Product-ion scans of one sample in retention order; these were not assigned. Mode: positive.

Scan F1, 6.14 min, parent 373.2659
164.0735: 27 | 238.2623: 25 | 257.1839: 27 | 265.2578: 26 | 297.2448: 46 | 333.1426: 100
346.0747: 25 | 371.1676: 60 | 371.2816: 38 | 371.4043: 31

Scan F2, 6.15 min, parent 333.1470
97.0997: 55 | 119.0882: 59 | 141.1046: 54 | 191.8098: 85 | 241.1431: 55 | 257.3244: 67
272.2615: 100 | 276.3452: 53 | 286.1638: 68 | 330.3130: 47

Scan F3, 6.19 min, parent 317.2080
148.9869: 17 | 187.1093: 16 | 213.1572: 18 | 215.1054: 19 | 257.1838: 18 | 272.1990: 19
284.1742: 19 | 311.2003: 20 | 315.2260: 100 | 317.2061: 98

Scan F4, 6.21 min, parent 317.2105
93.0520: 14 | 209.1002: 15 | 217.1886: 18 | 229.1478: 20 | 283.0849: 18 | 295.6847: 18
300.1639: 20 | 312.1418: 18 | 315.2236: 100 | 317.2145: 25

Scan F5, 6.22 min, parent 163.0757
104.0480: 15 | 105.0330: 51 | 107.0328: 17 | 109.1120: 16 | 116.0413: 18 | 131.0404: 14
134.0809: 16 | 146.0836: 23 | 161.0968: 24 | 163.0764: 100

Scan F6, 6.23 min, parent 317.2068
145.9177: 11 | 151.0978: 15 | 152.1024: 16 | 161.1398: 13 | 262.1027: 15 | 282.3051: 12
307.1025: 11 | 315.2239: 100 | 315.2857: 11 | 317.2072: 27

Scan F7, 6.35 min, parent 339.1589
142.9377: 19 | 157.0208: 10 | 205.1505: 13 | 277.8157: 12 | 303.2401: 10 | 322.9073: 17
323.2615: 12 | 324.3433: 15 | 337.2643: 13 | 339.1577: 100

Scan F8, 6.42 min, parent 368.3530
204.0715: 27 | 210.9920: 26 | 275.1980: 25 | 315.3033: 26 | 327.1984: 55 | 328.2000: 24
329.9690: 23 | 345.1973: 36 | 357.0065: 23 | 368.3541: 100

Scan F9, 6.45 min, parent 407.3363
133.0873: 100 | 177.1183: 92 | 207.0448: 52 | 227.0528: 42 | 237.0963: 46 | 239.1441: 80
284.1406: 43 | 383.1510: 47 | 405.1803: 49 | 407.3362: 60

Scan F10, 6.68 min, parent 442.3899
124.0792: 11 | 133.0888: 14 | 134.0925: 10 | 137.1051: 11 | 177.1169: 18 | 189.0415: 18
209.1174: 14 | 309.2802: 44 | 315.1772: 51 | 442.3892: 100

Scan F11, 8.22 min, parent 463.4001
133.0864: 37 | 177.1148: 20 | 239.1505: 51 | 269.2880: 22 | 270.9810: 22 | 275.9682: 19
311.2964: 100 | 313.3118: 24 | 415.4838: 20 | 463.4017: 89

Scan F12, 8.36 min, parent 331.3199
99.1163: 100 | 111.1172: 43 | 113.1315: 52 | 125.1310: 42 | 127.1523: 45 | 139.1471: 45
141.1647: 56 | 155.1778: 59 | 197.2278: 91 | 198.2307: 51

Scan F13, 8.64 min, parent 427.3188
134.9954: 3 | 199.1302: 4 | 207.0167: 3 | 240.9643: 3 | 289.9236: 4 | 309.2730: 3
310.3273: 4 | 353.2275: 3 | 357.3951: 3 | 427.3203: 100

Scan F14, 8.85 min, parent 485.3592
160.7965: 1 | 267.7161: 2 | 269.1866: 1 | 292.1160: 2 | 304.9825: 1 | 315.0103: 1
353.2566: 2 | 386.6610: 2 | 394.3922: 1 | 485.3587: 100

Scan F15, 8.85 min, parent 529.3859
161.0237: 5 | 188.1014: 4 | 216.9305: 5 | 253.1768: 4 | 393.9621: 5 | 453.3617: 5
509.3165: 4 | 526.3618: 5 | 527.4229: 8 | 529.3843: 100

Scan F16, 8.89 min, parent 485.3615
183.0730: 1 | 187.1016: 2 | 265.1961: 1 | 308.7101: 2 | 352.1776: 2 | 370.7766: 1
453.4140: 1 | 458.8970: 2 | 483.3394: 2 | 485.3613: 100

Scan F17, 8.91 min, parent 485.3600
134.9976: 5 | 193.9991: 3 | 290.0419: 5 | 311.0040: 3 | 333.2131: 4 | 355.1260: 5
357.3158: 3 | 384.3289: 5 | 483.2422: 4 | 485.3610: 100

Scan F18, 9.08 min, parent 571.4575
135.0068: 23 | 136.0053: 13 | 262.9964: 15 | 291.8477: 15 | 559.7637: 13 | 568.0290: 17
568.9020: 15 | 569.3047: 18 | 569.4474: 31 | 571.4515: 100

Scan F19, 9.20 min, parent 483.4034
223.1293: 5 | 227.0825: 3 | 298.7893: 3 | 429.5092: 4 | 480.3186: 6 | 480.5491: 10
480.8203: 3 | 481.2607: 5 | 481.5567: 5 | 483.3980: 100

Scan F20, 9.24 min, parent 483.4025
111.1126: 6 | 135.0020: 5 | 226.9641: 6 | 480.3263: 12 | 480.5460: 11 | 480.8626: 9
481.2629: 6 | 481.3824: 7 | 481.5462: 6 | 483.3996: 100

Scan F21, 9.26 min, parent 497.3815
135.0051: 9 | 226.9509: 30 | 231.1044: 8 | 316.2271: 9 | 321.6969: 11 | 335.3016: 13
359.0295: 16 | 381.3307: 14 | 495.4230: 9 | 497.3825: 100

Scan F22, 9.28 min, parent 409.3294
202.9903: 10 | 242.1116: 10 | 270.9780: 22 | 276.9909: 12 | 277.9290: 12 | 287.0839: 14
294.0516: 11 | 407.1859: 11 | 407.3144: 11 | 409.3285: 100

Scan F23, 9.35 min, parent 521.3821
99.8943: 8 | 270.9771: 10 | 313.3066: 9 | 315.0071: 13 | 316.0068: 8 | 345.0016: 8
510.7862: 8 | 511.1730: 8 | 519.3932: 15 | 521.3780: 100

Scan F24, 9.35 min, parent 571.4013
255.2661: 7 | 285.7733: 6 | 487.3186: 8 | 500.8767: 5 | 568.2701: 5 | 569.3222: 8
569.4235: 7 | 569.5015: 20 | 569.5673: 7 | 571.3975: 100

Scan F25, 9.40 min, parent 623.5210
176.9926: 56 | 233.1770: 54 | 255.2702: 100 | 313.3082: 74 | 337.1770: 67 | 371.3483: 86
406.9566: 61 | 451.3471: 55 | 620.4084: 60 | 621.4102: 52

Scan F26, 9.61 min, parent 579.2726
117.0901: 25 | 142.9358: 28 | 164.9190: 100 | 210.9244: 36 | 423.2972: 23 | 445.7296: 24
503.4466: 24 | 511.3181: 27 | 539.3547: 23 | 563.4947: 24

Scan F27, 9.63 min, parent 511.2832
142.9389: 100 | 275.9285: 20 | 287.1847: 21 | 306.9668: 19 | 311.0283: 18 | 329.1999: 19
476.3195: 20 | 508.2703: 20 | 508.8452: 23 | 509.4216: 34

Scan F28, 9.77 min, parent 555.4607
142.9368: 2 | 349.0019: 3 | 482.0701: 3 | 487.7803: 3 | 546.1642: 3 | 553.2217: 2
553.3578: 4 | 553.3922: 2 | 553.4430: 5 | 555.4586: 100

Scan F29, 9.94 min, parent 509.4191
134.9989: 4 | 202.9792: 4 | 259.1221: 6 | 424.6620: 4 | 503.1744: 5 | 507.3317: 6
507.3790: 10 | 507.8099: 5 | 507.8737: 6 | 509.4181: 100

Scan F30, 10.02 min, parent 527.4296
217.9228: 3 | 315.2441: 3 | 358.2759: 3 | 359.6823: 3 | 372.9597: 3 | 439.3535: 3
495.3036: 3 | 525.2822: 4 | 525.3239: 5 | 527.4265: 100

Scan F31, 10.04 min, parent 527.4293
243.1257: 3 | 274.1833: 3 | 314.2524: 3 | 335.4116: 3 | 359.1358: 3 | 503.0498: 3
524.6414: 3 | 524.8443: 3 | 525.2729: 3 | 527.4288: 100

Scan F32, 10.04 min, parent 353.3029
142.1234: 9 | 160.1340: 5 | 218.1669: 7 | 251.9519: 6 | 294.7077: 8 | 337.1560: 6
351.2110: 6 | 351.2921: 15 | 351.3416: 6 | 353.3012: 100

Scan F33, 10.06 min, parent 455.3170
313.1948: 19 | 317.0242: 13 | 413.2659: 10 | 420.9178: 14 | 452.2153: 10 | 452.3719: 28
452.4015: 12 | 452.4985: 10 | 452.8419: 10 | 455.3151: 100

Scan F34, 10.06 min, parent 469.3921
158.9675: 38 | 197.9722: 35 | 218.9171: 33 | 265.9614: 100 | 278.9821: 39 | 444.9362: 34
466.1899: 33 | 466.3263: 44 | 466.8159: 53 | 467.3012: 41

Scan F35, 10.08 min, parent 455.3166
214.9628: 8 | 253.0647: 8 | 255.1584: 11 | 313.1956: 16 | 337.3236: 8 | 371.2527: 9
401.2156: 17 | 413.2578: 11 | 451.3888: 9 | 455.3164: 100

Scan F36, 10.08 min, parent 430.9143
107.1010: 27 | 192.1106: 27 | 226.9492: 73 | 294.9260: 34 | 294.9533: 27 | 312.2900: 28
362.9250: 100 | 366.1234: 29 | 429.3414: 32 | 430.9098: 29

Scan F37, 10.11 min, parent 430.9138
226.9509: 100 | 227.9540: 12 | 229.2810: 11 | 245.1437: 12 | 294.9811: 12 | 320.8449: 10
365.1687: 13 | 387.2567: 11 | 428.2953: 17 | 429.3168: 12

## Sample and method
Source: Homo sapiens
MS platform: maXis
Run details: material: skin swab; method: electrospray ionization (positive), C18 reverse phase, maXis Impact; extract: ethanol-water (1:1); clinical group: healthy
Project: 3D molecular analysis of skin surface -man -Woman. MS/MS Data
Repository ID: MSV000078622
